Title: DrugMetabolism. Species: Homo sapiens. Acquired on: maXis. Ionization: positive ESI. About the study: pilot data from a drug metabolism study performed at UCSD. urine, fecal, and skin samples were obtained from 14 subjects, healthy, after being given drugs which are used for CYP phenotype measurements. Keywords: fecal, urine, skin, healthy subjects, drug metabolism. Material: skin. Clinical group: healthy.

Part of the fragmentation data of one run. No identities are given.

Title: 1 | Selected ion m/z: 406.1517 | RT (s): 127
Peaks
404.164 [86]
383.068 [86]
348.043 [74]
343.095 [83]
306.008 [83]
304.086 [211]
303.085 [999]
234.110 [96]
224.096 [74]
223.088 [199]
181.056 [74]
157.058 [80]
105.031 [74]
104.074 [83]

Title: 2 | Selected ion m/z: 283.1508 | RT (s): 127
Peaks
283.149 [999]
274.079 [91]
268.091 [79]
265.112 [104]
247.241 [72]
234.074 [183]
231.140 [69]
224.049 [69]
223.083 [88]
219.013 [98]
212.986 [72]
193.013 [79]
147.079 [72]
99.040 [85]

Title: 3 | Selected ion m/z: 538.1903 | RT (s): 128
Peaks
339.109 [31]
338.108 [165]
337.105 [999]
304.088 [53]
303.087 [160]
225.108 [85]

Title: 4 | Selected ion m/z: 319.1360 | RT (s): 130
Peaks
319.136 [999]
316.063 [42]
303.142 [119]
280.013 [60]
276.130 [81]
252.031 [53]
246.986 [49]
235.070 [46]
223.062 [40]
211.091 [42]
207.143 [40]
151.074 [72]
150.063 [117]
115.943 [51]

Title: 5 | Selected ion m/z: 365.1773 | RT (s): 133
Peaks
365.178 [999]
348.170 [34]
347.168 [300]
322.134 [15]
321.124 [86]
290.996 [14]
264.989 [12]
248.074 [13]
246.029 [17]
228.101 [12]
185.081 [22]
167.069 [40]
165.059 [13]
120.074 [13]

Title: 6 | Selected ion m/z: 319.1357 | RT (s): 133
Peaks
319.137 [999]
317.120 [472]
303.137 [146]
273.982 [41]
261.135 [158]
227.056 [41]
215.026 [39]
205.096 [45]
191.072 [47]
186.112 [38]
153.078 [45]
139.055 [42]
100.038 [63]
99.043 [38]

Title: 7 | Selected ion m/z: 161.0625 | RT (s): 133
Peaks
161.062 [999]
149.980 [36]
148.052 [175]
146.962 [65]
145.002 [45]
139.044 [101]
137.050 [56]
135.942 [33]
132.999 [38]
125.058 [65]
116.961 [36]
107.045 [56]
97.060 [49]
81.065 [65]

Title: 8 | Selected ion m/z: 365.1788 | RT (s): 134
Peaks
365.178 [999]
348.177 [50]
347.168 [298]
342.113 [15]
313.061 [16]
312.068 [19]
294.124 [13]
275.166 [14]
255.144 [14]
186.081 [22]
185.079 [82]
167.088 [12]
164.993 [14]
137.033 [16]

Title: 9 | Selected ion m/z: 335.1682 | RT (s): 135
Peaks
335.165 [999]
333.155 [71]
323.121 [52]
304.138 [65]
303.142 [622]
291.078 [59]
210.135 [65]
168.069 [88]
167.070 [233]
158.986 [60]
150.058 [77]
149.065 [103]
137.059 [386]
132.067 [50]

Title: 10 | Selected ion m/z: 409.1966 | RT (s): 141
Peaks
409.196 [999]
407.189 [55]
405.882 [29]
401.167 [26]
392.190 [28]
391.199 [293]
381.080 [28]
325.987 [26]
281.066 [34]
245.053 [30]
233.040 [28]
193.084 [26]
179.070 [33]
141.040 [27]

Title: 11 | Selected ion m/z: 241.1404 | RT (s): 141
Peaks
241.139 [999]
223.120 [64]
193.090 [66]
180.106 [57]
169.045 [59]
163.078 [64]
141.089 [59]
127.101 [84]
127.073 [66]
126.050 [266]
125.054 [92]
105.032 [180]
99.042 [70]
95.046 [62]

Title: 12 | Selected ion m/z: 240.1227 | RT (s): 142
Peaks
240.123 [999]
234.984 [79]
224.110 [74]
223.108 [95]
215.996 [79]
203.108 [82]
193.121 [103]
193.058 [71]
163.070 [496]
161.132 [82]
126.052 [538]
99.042 [121]
95.083 [76]
95.046 [105]

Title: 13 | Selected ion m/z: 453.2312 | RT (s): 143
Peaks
453.229 [999]
451.176 [26]
436.217 [57]
435.261 [34]
435.220 [163]
410.166 [26]
409.177 [82]
375.092 [20]
334.063 [27]
277.095 [30]
265.051 [20]
241.144 [21]
209.063 [17]
145.051 [17]

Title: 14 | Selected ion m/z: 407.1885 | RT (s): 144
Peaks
407.190 [999]
350.351 [26]
349.184 [53]
327.079 [19]
271.027 [21]
248.097 [22]
233.082 [19]
230.121 [28]
209.099 [20]
209.076 [24]
197.047 [21]
181.130 [21]
179.064 [18]
155.072 [18]

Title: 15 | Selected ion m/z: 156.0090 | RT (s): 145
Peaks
156.008 [381]
142.075 [61]
135.072 [55]
127.110 [74]
126.062 [100]
125.961 [65]
111.027 [100]
108.041 [999]
107.031 [55]
96.042 [78]
92.047 [188]
81.046 [71]
79.012 [107]
78.031 [74]

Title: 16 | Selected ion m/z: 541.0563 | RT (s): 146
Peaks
479.251 [37]
337.110 [34]
283.150 [157]
273.029 [102]
272.035 [91]
271.031 [999]
182.051 [40]
181.050 [53]
156.010 [286]

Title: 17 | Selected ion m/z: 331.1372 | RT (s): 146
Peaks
331.139 [999]
324.986 [59]
311.176 [69]
293.016 [74]
267.116 [65]
263.001 [65]
252.088 [78]
229.085 [57]
204.054 [59]
156.010 [69]
150.059 [158]
149.058 [791]
131.052 [61]
127.097 [72]

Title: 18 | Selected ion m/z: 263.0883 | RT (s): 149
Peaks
263.087 [999]
261.112 [66]
244.186 [118]
241.059 [38]
232.093 [44]
232.068 [36]
226.190 [36]
223.093 [56]
217.089 [36]
205.085 [99]
173.059 [58]
163.109 [74]
157.001 [40]
107.076 [35]

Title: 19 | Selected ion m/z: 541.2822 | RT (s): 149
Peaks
541.283 [999]
539.264 [25]
539.178 [44]
525.277 [64]
524.280 [27]
523.273 [137]
337.109 [76]
329.089 [24]
299.150 [32]
284.151 [37]
283.149 [118]
281.141 [55]
185.032 [22]
181.049 [48]

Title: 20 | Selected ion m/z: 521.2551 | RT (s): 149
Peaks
521.262 [999]
519.223 [89]
519.187 [131]
366.142 [97]
365.131 [173]
362.650 [86]
352.048 [80]
337.106 [219]
309.129 [77]
283.152 [290]
281.136 [421]
279.109 [126]
263.089 [73]
255.148 [104]

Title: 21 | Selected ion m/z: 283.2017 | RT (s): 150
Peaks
283.200 [862]
281.135 [187]
279.125 [56]
265.141 [275]
264.120 [67]
260.023 [50]
212.140 [189]
211.142 [999]
207.055 [86]
201.117 [64]
193.133 [314]
168.070 [50]
165.134 [75]
155.063 [62]

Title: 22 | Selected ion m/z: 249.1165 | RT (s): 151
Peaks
249.114 [999]
234.080 [47]
227.096 [44]
219.106 [37]
216.090 [37]
213.111 [63]
195.116 [39]
187.071 [53]
177.052 [43]
175.084 [55]
174.072 [35]
171.076 [33]
145.045 [34]
133.102 [41]

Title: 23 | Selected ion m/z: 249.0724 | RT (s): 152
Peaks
249.073 [999]
233.095 [15]
231.102 [17]
229.081 [17]
218.100 [17]
207.107 [17]
207.024 [24]
191.073 [15]
189.101 [24]
188.088 [26]
187.072 [48]
173.061 [25]
161.057 [16]
159.080 [50]

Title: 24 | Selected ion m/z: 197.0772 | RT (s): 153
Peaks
197.079 [999]
181.043 [44]
179.104 [77]
159.016 [66]
155.074 [47]
150.022 [52]
136.082 [47]
129.053 [55]
127.070 [74]
123.043 [99]
85.025 [72]

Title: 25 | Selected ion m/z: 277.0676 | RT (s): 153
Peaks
277.068 [999]
249.071 [22]
231.058 [22]
230.089 [20]
207.060 [24]
199.029 [36]
197.131 [23]
192.066 [21]
189.014 [35]
186.052 [22]
179.082 [22]
148.064 [21]
129.049 [105]
125.092 [22]

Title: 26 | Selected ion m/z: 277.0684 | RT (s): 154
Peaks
277.069 [999]
262.139 [50]
259.091 [38]
251.979 [55]
246.044 [47]
232.074 [37]
208.797 [58]
182.061 [70]
179.003 [44]
147.030 [38]
140.140 [41]
139.029 [50]
129.048 [311]
123.100 [41]

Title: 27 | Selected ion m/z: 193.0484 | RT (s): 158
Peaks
193.047 [999]
177.051 [55]
173.039 [53]
170.067 [73]
160.070 [68]
157.020 [40]
149.054 [48]
149.019 [246]
135.129 [106]
129.023 [48]
128.035 [62]
117.025 [73]
113.961 [101]
112.035 [44]

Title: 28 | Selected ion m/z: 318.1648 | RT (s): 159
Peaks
318.165 [999]
316.160 [55]
316.113 [45]
315.661 [58]
273.115 [70]
270.202 [52]
211.133 [45]
177.050 [54]
151.059 [50]
151.040 [42]
150.059 [78]
149.056 [58]
137.061 [56]
101.056 [52]

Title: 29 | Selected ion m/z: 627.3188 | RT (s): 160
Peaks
627.321 [999]
625.295 [29]
625.052 [28]
624.036 [424]
623.409 [30]
623.049 [32]
371.081 [32]
365.135 [99]
339.178 [35]
337.105 [42]
325.187 [28]
283.150 [68]
209.080 [41]
149.096 [34]

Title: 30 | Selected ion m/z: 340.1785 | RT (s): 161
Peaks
340.178 [999]
338.179 [26]
338.108 [141]
337.672 [24]
321.191 [14]
307.150 [13]
267.151 [16]
249.132 [13]
247.993 [14]
221.948 [13]
181.041 [19]
176.103 [14]
163.071 [39]
145.078 [14]

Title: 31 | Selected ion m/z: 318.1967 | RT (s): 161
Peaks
270.206 [198]
265.156 [98]
240.087 [152]
221.143 [176]
177.112 [348]
155.096 [363]
150.062 [452]
149.055 [343]
133.082 [740]
124.082 [91]
102.065 [384]
89.055 [999]
87.038 [106]
80.049 [122]

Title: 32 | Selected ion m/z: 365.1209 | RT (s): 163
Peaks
365.123 [999]
363.256 [17]
363.193 [127]
363.150 [13]
362.694 [158]
362.194 [49]
347.123 [12]
346.204 [13]
329.160 [13]
313.103 [15]
243.092 [16]
181.058 [18]
129.051 [23]
101.054 [13]

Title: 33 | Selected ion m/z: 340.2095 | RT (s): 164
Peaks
338.107 [540]
201.029 [84]
177.113 [220]
167.068 [95]
163.074 [339]
155.096 [231]
146.093 [256]
134.087 [87]
133.083 [999]
124.076 [303]
102.064 [133]
89.054 [647]
87.040 [102]
80.048 [193]

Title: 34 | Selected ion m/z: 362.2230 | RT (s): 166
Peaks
360.173 [87]
221.140 [86]
199.126 [158]
177.110 [456]
163.093 [55]
163.073 [92]
155.098 [306]
146.091 [56]
133.082 [875]
124.076 [160]
111.069 [93]
102.064 [264]
89.056 [999]
80.049 [132]

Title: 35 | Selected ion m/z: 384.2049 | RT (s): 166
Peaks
384.205 [999]
382.196 [16]
381.690 [28]
373.206 [11]
359.679 [7]
325.158 [8]
277.105 [7]
223.110 [6]
188.103 [15]
177.113 [8]
172.132 [9]
166.088 [11]
155.067 [11]
133.082 [23]

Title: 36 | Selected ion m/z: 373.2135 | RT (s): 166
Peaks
221.136 [224]
211.167 [999]
210.115 [521]
193.156 [580]
188.097 [429]
177.110 [794]
175.143 [297]
175.099 [346]
166.089 [717]
149.048 [263]
144.073 [794]
133.081 [653]
109.097 [302]
89.055 [779]

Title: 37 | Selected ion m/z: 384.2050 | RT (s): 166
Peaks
384.205 [999]
382.190 [31]
365.203 [14]
365.071 [15]
315.663 [15]
268.099 [36]
210.122 [25]
207.137 [12]
177.113 [17]
155.100 [15]
149.062 [19]
133.082 [49]
111.067 [13]
89.055 [34]

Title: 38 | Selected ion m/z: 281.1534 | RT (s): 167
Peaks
268.129 [94]
268.096 [652]
259.086 [94]
188.115 [155]
187.111 [536]
185.044 [89]
177.004 [118]
148.081 [144]
147.077 [358]
137.093 [83]
134.065 [87]
133.060 [599]
121.059 [90]
107.044 [999]

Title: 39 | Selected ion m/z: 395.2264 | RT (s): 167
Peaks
393.221 [94]
393.191 [107]
268.092 [89]
232.131 [202]
221.137 [123]
210.108 [211]
188.102 [451]
177.111 [559]
175.097 [93]
166.091 [613]
144.074 [744]
134.085 [103]
133.082 [670]
89.055 [999]

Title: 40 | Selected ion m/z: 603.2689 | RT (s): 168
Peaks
433.174 [43]
417.168 [35]
416.168 [228]
415.164 [999]
263.079 [112]
245.068 [87]
227.059 [38]

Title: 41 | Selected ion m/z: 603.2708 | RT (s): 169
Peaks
433.175 [40]
417.168 [57]
416.169 [223]
415.166 [999]
365.136 [38]
337.110 [33]
291.121 [49]
263.080 [159]
245.069 [138]
227.059 [36]

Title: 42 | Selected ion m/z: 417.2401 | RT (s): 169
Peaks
417.240 [134]
415.164 [422]
263.080 [450]
245.066 [219]
232.129 [252]
221.139 [159]
210.116 [200]
188.102 [381]
177.110 [487]
166.088 [719]
144.075 [649]
133.083 [877]
124.078 [112]
89.055 [999]

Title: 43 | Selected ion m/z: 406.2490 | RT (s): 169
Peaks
221.138 [139]
199.124 [113]
178.113 [68]
177.110 [488]
168.108 [39]
164.105 [71]
155.098 [292]
146.091 [172]
133.083 [999]
124.078 [162]
102.064 [135]
89.055 [846]
87.039 [98]
80.049 [132]

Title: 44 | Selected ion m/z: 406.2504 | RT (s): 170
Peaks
243.153 [139]
233.075 [95]
221.131 [121]
199.123 [167]
177.110 [442]
168.103 [90]
155.098 [352]
146.091 [131]
133.083 [999]
124.077 [193]
102.063 [271]
89.055 [901]
87.038 [125]
80.048 [118]

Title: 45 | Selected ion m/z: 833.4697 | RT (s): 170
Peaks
833.469 [999]
831.235 [36]
830.460 [18]
817.232 [19]
801.460 [18]
799.352 [18]
798.700 [28]
764.426 [21]
750.639 [22]
571.320 [25]
563.668 [19]
499.195 [20]
476.539 [20]
235.132 [17]

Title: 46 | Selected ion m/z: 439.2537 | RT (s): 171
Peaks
428.264 [68]
283.174 [82]
243.157 [66]
232.132 [181]
221.137 [176]
210.115 [262]
188.102 [608]
177.111 [525]
166.088 [538]
144.074 [643]
134.087 [71]
133.083 [999]
90.061 [118]
89.055 [843]

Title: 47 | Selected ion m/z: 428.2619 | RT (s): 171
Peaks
221.137 [209]
199.123 [147]
178.116 [106]
177.111 [588]
168.108 [94]
164.104 [97]
155.095 [225]
146.094 [200]
133.083 [999]
124.078 [209]
102.063 [342]
89.055 [826]
87.039 [134]
80.050 [277]

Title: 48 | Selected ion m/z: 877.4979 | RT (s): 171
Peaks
877.497 [999]
875.532 [13]
874.540 [15]
873.558 [12]
873.527 [10]
864.186 [10]
801.455 [10]
759.632 [11]
648.043 [11]
583.386 [13]
563.331 [12]
499.202 [10]
149.092 [14]
81.028 [11]

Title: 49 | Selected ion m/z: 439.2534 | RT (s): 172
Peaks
437.252 [295]
437.213 [198]
276.162 [208]
243.155 [191]
232.133 [198]
221.138 [335]
210.112 [369]
188.103 [436]
181.047 [182]
177.110 [630]
166.088 [695]
144.075 [464]
133.084 [704]
89.055 [999]

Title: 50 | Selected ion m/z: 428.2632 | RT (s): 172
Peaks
426.251 [184]
375.228 [150]
312.118 [184]
221.138 [229]
199.126 [311]
177.112 [922]
155.097 [886]
146.091 [127]
133.083 [776]
131.068 [130]
124.079 [456]
102.065 [164]
89.056 [999]
80.050 [229]

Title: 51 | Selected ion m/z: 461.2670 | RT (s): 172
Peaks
461.264 [134]
254.143 [153]
232.134 [174]
221.137 [313]
210.115 [479]
188.103 [615]
177.111 [506]
166.088 [704]
144.074 [676]
133.083 [831]
131.066 [94]
102.065 [91]
89.055 [999]
87.039 [124]

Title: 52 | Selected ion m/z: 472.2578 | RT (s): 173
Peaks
472.257 [999]
470.257 [28]
469.753 [49]
469.250 [54]
461.764 [15]
461.273 [17]
276.156 [13]
265.141 [15]
210.117 [23]
188.104 [30]
166.088 [35]
144.076 [41]
133.082 [23]
89.056 [31]

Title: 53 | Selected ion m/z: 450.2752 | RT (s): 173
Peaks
243.151 [78]
221.140 [229]
199.122 [235]
177.110 [463]
168.104 [78]
155.097 [317]
146.089 [71]
133.083 [999]
124.077 [128]
111.073 [76]
102.064 [239]
89.055 [594]
87.039 [94]
80.048 [172]

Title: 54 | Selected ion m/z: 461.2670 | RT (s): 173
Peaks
461.262 [142]
265.161 [138]
254.139 [313]
232.131 [437]
221.136 [324]
210.115 [287]
188.102 [777]
177.112 [460]
175.096 [140]
166.087 [995]
155.101 [224]
144.075 [540]
133.082 [999]
89.055 [787]

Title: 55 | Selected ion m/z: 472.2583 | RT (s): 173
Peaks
472.256 [999]
470.254 [39]
469.753 [64]
469.256 [47]
261.111 [41]
221.138 [50]
199.124 [42]
177.110 [213]
155.097 [125]
134.087 [41]
133.082 [272]
124.079 [48]
102.064 [91]
89.055 [255]

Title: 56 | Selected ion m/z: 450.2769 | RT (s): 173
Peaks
243.151 [91]
221.134 [343]
199.127 [211]
177.110 [386]
168.105 [107]
155.100 [178]
146.090 [105]
134.085 [95]
133.084 [999]
124.077 [184]
102.063 [268]
91.058 [99]
89.056 [605]
87.037 [198]

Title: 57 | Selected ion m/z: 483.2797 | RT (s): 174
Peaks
481.267 [93]
276.155 [116]
254.143 [150]
243.151 [110]
232.128 [339]
221.137 [272]
210.115 [369]
188.103 [855]
177.109 [554]
166.088 [602]
155.097 [100]
144.074 [712]
133.083 [999]
89.056 [800]

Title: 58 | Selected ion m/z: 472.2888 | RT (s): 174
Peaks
469.273 [131]
261.107 [139]
233.079 [82]
221.136 [332]
199.122 [159]
177.111 [859]
175.094 [103]
155.098 [417]
133.083 [999]
131.067 [128]
124.076 [122]
102.063 [291]
89.055 [980]
80.049 [144]

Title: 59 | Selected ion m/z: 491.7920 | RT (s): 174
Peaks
489.267 [143]
483.777 [152]
483.280 [196]
298.169 [147]
283.148 [283]
254.143 [274]
210.116 [329]
188.102 [389]
177.110 [656]
166.088 [472]
144.075 [269]
133.082 [999]
102.064 [163]
89.055 [338]

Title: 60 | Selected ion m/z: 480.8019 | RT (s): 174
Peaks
479.246 [283]
265.166 [95]
232.124 [248]
221.139 [287]
210.113 [151]
188.099 [414]
177.111 [788]
168.105 [93]
166.087 [315]
155.096 [101]
144.074 [537]
133.084 [999]
89.055 [630]
87.040 [175]

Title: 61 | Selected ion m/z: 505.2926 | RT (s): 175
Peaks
505.292 [146]
502.263 [99]
254.142 [229]
232.128 [321]
221.138 [238]
210.116 [486]
199.121 [132]
188.102 [764]
177.112 [606]
166.088 [819]
155.100 [84]
144.075 [512]
133.083 [999]
89.055 [950]

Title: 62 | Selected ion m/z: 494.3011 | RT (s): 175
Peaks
491.765 [70]
491.263 [113]
243.151 [101]
221.137 [198]
199.124 [234]
177.111 [462]
155.097 [257]
151.038 [71]
146.092 [119]
133.083 [999]
124.078 [158]
102.064 [93]
89.055 [712]
80.049 [119]

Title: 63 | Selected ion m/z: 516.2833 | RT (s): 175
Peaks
516.284 [999]
514.277 [23]
513.775 [75]
513.273 [96]
505.289 [25]
307.151 [17]
254.143 [20]
233.077 [15]
210.116 [21]
188.102 [14]
166.090 [16]
144.074 [17]
133.083 [35]
89.054 [20]

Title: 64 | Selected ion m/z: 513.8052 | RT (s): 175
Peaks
505.288 [458]
300.988 [184]
283.027 [305]
276.154 [210]
254.144 [418]
233.079 [462]
232.130 [289]
210.117 [404]
188.102 [385]
177.113 [458]
166.088 [450]
144.075 [412]
133.080 [456]
89.055 [999]

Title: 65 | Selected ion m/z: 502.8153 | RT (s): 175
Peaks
501.259 [778]
313.062 [645]
295.048 [930]
267.049 [298]
233.078 [441]
232.128 [306]
221.137 [415]
210.114 [545]
188.101 [810]
177.110 [882]
166.088 [597]
144.073 [506]
133.083 [999]
89.055 [834]

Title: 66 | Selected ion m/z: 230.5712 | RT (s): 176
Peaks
225.063 [124]
215.021 [373]
207.051 [145]
198.012 [35]
197.010 [290]
181.036 [107]
179.001 [190]
163.027 [163]
160.989 [117]
150.061 [148]
149.057 [217]
145.014 [72]
106.033 [116]
105.030 [999]

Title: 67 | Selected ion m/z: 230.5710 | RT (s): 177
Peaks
225.065 [138]
215.022 [463]
207.054 [177]
198.017 [59]
197.012 [499]
181.038 [87]
178.999 [284]
163.026 [131]
160.990 [137]
150.060 [160]
149.056 [216]
145.014 [63]
106.036 [92]
105.029 [999]

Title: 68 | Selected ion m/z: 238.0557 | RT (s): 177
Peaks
230.999 [61]
220.991 [49]
212.984 [146]
200.983 [111]
192.976 [45]
163.071 [81]
150.058 [130]
149.110 [54]
149.057 [529]
133.100 [57]
109.063 [38]
106.033 [64]
105.030 [999]
90.055 [34]

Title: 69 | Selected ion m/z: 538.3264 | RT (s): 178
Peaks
283.176 [78]
265.167 [101]
243.150 [209]
230.069 [182]
221.140 [290]
199.122 [107]
178.114 [86]
177.111 [714]
155.096 [293]
133.083 [999]
124.078 [209]
102.064 [172]
90.058 [82]
89.055 [891]

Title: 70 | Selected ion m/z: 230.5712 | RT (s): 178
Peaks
225.069 [81]
215.020 [410]
207.050 [132]
197.011 [301]
189.113 [59]
181.037 [76]
178.999 [342]
171.099 [51]
163.026 [180]
160.988 [130]
150.062 [185]
149.057 [270]
106.031 [59]
105.029 [999]

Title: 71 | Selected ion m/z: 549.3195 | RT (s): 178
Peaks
339.109 [30]
338.108 [200]
337.159 [38]
337.105 [999]
243.154 [39]
233.077 [139]
232.124 [50]
210.118 [50]
188.102 [112]
177.110 [104]
166.089 [79]
144.075 [62]
133.083 [202]
89.055 [146]

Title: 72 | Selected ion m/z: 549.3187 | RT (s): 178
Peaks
546.286 [31]
338.106 [192]
337.104 [999]
254.142 [31]
233.078 [104]
221.134 [34]
210.116 [42]
188.103 [66]
177.110 [91]
166.087 [67]
144.074 [68]
133.083 [145]
89.055 [127]

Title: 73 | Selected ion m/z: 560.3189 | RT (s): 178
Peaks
557.796 [89]
557.300 [127]
351.183 [113]
265.164 [109]
243.150 [138]
221.138 [521]
199.124 [280]
177.111 [806]
155.098 [318]
146.091 [98]
133.083 [999]
124.077 [118]
102.063 [84]
89.055 [598]

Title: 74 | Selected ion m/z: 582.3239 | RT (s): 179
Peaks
582.323 [999]
580.335 [37]
579.829 [56]
579.312 [55]
571.826 [26]
571.328 [24]
421.152 [9]
210.114 [11]
188.100 [26]
177.107 [9]
166.087 [17]
144.072 [22]
133.083 [27]
89.054 [12]

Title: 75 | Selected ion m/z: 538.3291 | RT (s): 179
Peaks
536.286 [198]
535.289 [222]
365.132 [217]
233.079 [175]
221.137 [352]
199.124 [740]
177.110 [999]
155.098 [618]
134.087 [175]
133.083 [931]
124.076 [198]
102.062 [283]
89.054 [726]
87.040 [278]

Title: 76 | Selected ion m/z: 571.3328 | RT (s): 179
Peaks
571.338 [162]
568.304 [303]
365.141 [278]
276.157 [261]
254.140 [266]
232.128 [415]
221.136 [264]
210.113 [506]
188.102 [618]
177.112 [827]
166.088 [744]
144.074 [504]
133.083 [869]
89.055 [999]

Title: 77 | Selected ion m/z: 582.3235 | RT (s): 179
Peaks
582.323 [999]
580.349 [47]
579.820 [45]
579.313 [88]
571.333 [37]
221.136 [62]
199.125 [26]
188.103 [28]
177.110 [115]
166.089 [24]
155.098 [28]
144.075 [25]
133.083 [121]
89.055 [83]

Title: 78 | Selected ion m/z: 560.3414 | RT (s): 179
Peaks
351.174 [118]
338.106 [174]
337.105 [999]
265.158 [102]
243.152 [151]
233.079 [104]
221.139 [207]
199.123 [236]
177.111 [519]
168.102 [112]
155.099 [261]
133.084 [873]
102.064 [172]
89.055 [731]

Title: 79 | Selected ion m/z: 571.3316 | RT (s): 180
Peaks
569.317 [225]
568.302 [297]
365.134 [999]
337.102 [272]
254.143 [321]
232.131 [289]
210.115 [197]
188.104 [577]
177.111 [608]
166.086 [469]
144.074 [426]
133.084 [980]
89.054 [749]
87.041 [188]

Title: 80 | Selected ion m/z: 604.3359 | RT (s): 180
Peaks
604.336 [999]
602.361 [62]
601.855 [73]
601.326 [71]
593.849 [33]
593.350 [24]
254.142 [32]
232.128 [27]
210.117 [22]
177.110 [36]
166.089 [24]
144.076 [27]
133.083 [57]
89.055 [30]

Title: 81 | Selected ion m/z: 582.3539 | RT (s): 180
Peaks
580.322 [108]
579.316 [165]
337.104 [126]
243.152 [199]
221.138 [379]
199.125 [396]
177.111 [634]
155.097 [277]
146.094 [91]
133.083 [999]
124.080 [150]
102.064 [120]
89.055 [552]
87.039 [105]

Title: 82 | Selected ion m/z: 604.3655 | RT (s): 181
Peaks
601.850 [185]
391.045 [160]
277.103 [617]
265.161 [170]
243.150 [382]
221.138 [490]
199.124 [152]
178.114 [158]
177.110 [855]
155.096 [252]
133.084 [999]
131.069 [183]
89.054 [467]
87.040 [243]

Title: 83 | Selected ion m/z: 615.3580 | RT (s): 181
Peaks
612.328 [602]
611.824 [407]
277.104 [999]
254.143 [328]
232.128 [446]
221.138 [414]
210.116 [527]
188.104 [880]
177.109 [799]
166.089 [987]
144.074 [341]
133.081 [964]
89.055 [579]
87.039 [251]

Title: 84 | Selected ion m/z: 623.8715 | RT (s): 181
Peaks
622.029 [999]
540.007 [33]

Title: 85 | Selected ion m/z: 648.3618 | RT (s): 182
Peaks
648.361 [999]
646.384 [79]
645.875 [109]
645.352 [72]
637.372 [38]
338.111 [32]
337.102 [131]
277.101 [17]
232.124 [29]
210.116 [21]
177.106 [28]
166.087 [32]
144.074 [35]
133.083 [50]

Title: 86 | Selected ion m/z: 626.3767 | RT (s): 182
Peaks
624.373 [47]
624.035 [354]
623.869 [44]
623.849 [41]
623.336 [76]
623.030 [999]
622.030 [65]
541.008 [69]
221.137 [90]
199.128 [72]
177.111 [276]
155.097 [64]
133.083 [329]
89.054 [326]

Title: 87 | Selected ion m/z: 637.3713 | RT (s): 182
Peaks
637.372 [428]
635.343 [306]
634.331 [428]
633.836 [337]
298.168 [215]
254.144 [430]
232.133 [428]
210.115 [569]
188.105 [467]
177.110 [823]
166.090 [597]
144.074 [886]
133.083 [999]
89.055 [688]

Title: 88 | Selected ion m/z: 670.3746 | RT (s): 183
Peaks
670.374 [999]
668.398 [61]
667.893 [125]
667.364 [45]
659.385 [23]
337.097 [17]
232.126 [16]
221.140 [17]
210.116 [17]
188.101 [21]
177.117 [17]
166.088 [31]
133.083 [43]
89.055 [22]

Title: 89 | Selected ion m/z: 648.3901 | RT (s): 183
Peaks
646.372 [122]
645.879 [134]
369.227 [89]
338.105 [299]
337.106 [999]
243.153 [253]
221.137 [378]
199.125 [165]
178.114 [98]
177.110 [518]
155.097 [122]
133.082 [704]
102.063 [157]
89.055 [466]

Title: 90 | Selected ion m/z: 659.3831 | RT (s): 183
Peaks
655.860 [412]
367.209 [253]
365.139 [230]
343.104 [260]
316.115 [739]
232.126 [327]
221.139 [303]
210.115 [348]
181.048 [963]
177.111 [473]
166.089 [445]
144.077 [497]
133.081 [999]
89.054 [578]

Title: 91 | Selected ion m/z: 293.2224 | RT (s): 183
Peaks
293.222 [999]
291.120 [45]
277.098 [37]
217.047 [32]
211.142 [203]
211.097 [554]
202.107 [50]
194.131 [34]
193.131 [234]
150.062 [43]
149.058 [660]
147.115 [48]
144.073 [34]
84.041 [151]
